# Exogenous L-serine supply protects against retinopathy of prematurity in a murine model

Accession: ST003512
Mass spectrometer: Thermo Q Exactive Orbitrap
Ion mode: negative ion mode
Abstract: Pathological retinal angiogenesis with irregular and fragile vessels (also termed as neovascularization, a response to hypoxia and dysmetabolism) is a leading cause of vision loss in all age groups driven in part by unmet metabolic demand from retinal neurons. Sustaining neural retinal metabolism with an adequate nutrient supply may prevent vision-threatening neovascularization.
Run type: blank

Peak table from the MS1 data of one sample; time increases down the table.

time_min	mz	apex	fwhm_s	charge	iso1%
3.51	233.9230	2.2e4	33	-	-
3.51	90.9701	1.7e4	25	-	-
3.51	221.0294	1.5e4	69	-	-
3.51	117.9273	1.4e4	14	-	-
3.51	210.9125	9.9e3	16	-	-
3.53	178.0972	1.4e4	18	-	-
3.53	121.0030	1.1e4	11	-	-
3.55	94.9963	2.3e4	10	-	-
3.55	137.0230	1.7e4	17	-	-
3.55	244.0828	1.4e4	22	-	-
3.55	258.0986	1.2e4	77	-	-
3.55	132.0307	1.1e4	10	-	-
3.55	183.0298	1.0e4	12	-	-
3.57	134.0457	2.0e4	18	-	-
3.57	176.9279	1.4e4	30	-	-
3.57	279.6700	9.7e3	17	-	-
3.60	288.0372	2.3e4	12	-	-
3.60	169.9692	2.0e4	8	-	-
3.60	254.9106	1.8e4	12	-	-
3.60	244.1192	1.6e4	74	-	-
3.60	247.0937	1.2e4	11	-	-
3.62	129.0543	2.0e4	26	-	-
3.62	256.9599	1.9e4	17	-	-
3.62	73.0282	1.8e4	20	-	-
3.62	121.0279	1.7e4	35	-	-
3.62	88.4897	1.6e4	52	-	-
3.62	84.7120	1.6e4	17	-	-
3.62	100.6811	1.4e4	74	-	-
3.62	103.0387	1.3e4	49	-	-
3.62	234.9311	1.2e4	30	-	-
3.62	200.9496	1.1e4	8	-	-
3.62	97.0030	1.1e4	9	-	-
3.62	165.0179	1.0e4	21	-	-
3.62	280.1304	8.5e3	13	-	-
3.64	217.8346	1.4e4	45	-	-
3.64	209.0568	1.4e4	39	-	-
3.64	100.9843	1.4e4	32	-	-
3.64	79.9561	1.2e4	8	-	-
3.64	143.0473	1.1e4	28	-	-
3.64	76.9810	8.6e3	7	-	-
